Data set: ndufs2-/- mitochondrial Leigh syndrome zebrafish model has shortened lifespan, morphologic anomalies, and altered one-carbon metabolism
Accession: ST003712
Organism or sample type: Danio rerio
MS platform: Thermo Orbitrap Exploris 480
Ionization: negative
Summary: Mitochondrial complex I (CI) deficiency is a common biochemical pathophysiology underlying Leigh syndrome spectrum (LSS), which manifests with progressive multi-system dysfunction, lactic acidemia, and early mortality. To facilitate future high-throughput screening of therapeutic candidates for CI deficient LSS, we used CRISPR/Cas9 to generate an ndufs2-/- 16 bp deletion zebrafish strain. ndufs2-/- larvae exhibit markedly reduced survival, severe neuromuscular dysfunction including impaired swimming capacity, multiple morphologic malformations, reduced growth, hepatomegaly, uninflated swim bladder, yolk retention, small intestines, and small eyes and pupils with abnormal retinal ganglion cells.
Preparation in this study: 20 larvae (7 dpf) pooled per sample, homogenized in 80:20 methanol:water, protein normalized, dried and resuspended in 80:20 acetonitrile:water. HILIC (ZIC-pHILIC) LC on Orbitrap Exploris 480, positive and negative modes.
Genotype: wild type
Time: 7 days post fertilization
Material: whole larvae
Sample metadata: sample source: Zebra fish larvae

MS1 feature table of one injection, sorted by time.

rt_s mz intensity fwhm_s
371 471.729 5.7e5 11
371 693.308 1.8e5 11
371 146.046 1.6e5 10
371 218.007 1.4e5 34
371 318.083 1.1e5 6
372 236.079 1.9e6 11
372 388.100 9.7e5 7
372 281.051 6.6e5 7
372 347.073 4.2e5 6
372 433.160 3.9e5 9
372 370.090 3.8e5 10
372 192.053 3.6e5 13
372 300.058 3.3e5 11
372 102.028 2.9e5 39
372 369.105 2.3e5 7
372 118.993 1.2e5 70
374 253.218 8.8e5 220
374 303.234 1.9e5 11
375 196.065 1.2e6 10
375 204.088 7.5e5 9
375 226.777 4.1e5 19
375 354.062 3.6e5 19
375 186.008 3.4e5 16
375 231.099 2.2e5 14
375 491.122 1.9e5 11
375 81.046 1.7e5 20
377 394.151 7.0e5 19
377 278.064 6.1e5 14
377 416.133 4.0e5 10
377 185.082 3.2e5 19
377 164.036 1.9e5 6
377 294.042 1.5e5 13
378 650.172 2.2e6 9
378 119.035 1.8e6 7
378 869.234 1.3e6 17
378 612.203 1.1e6 9
378 178.063 9.0e5 19
378 831.266 7.9e5 9
378 134.073 7.6e5 9
378 295.999 7.5e5 20
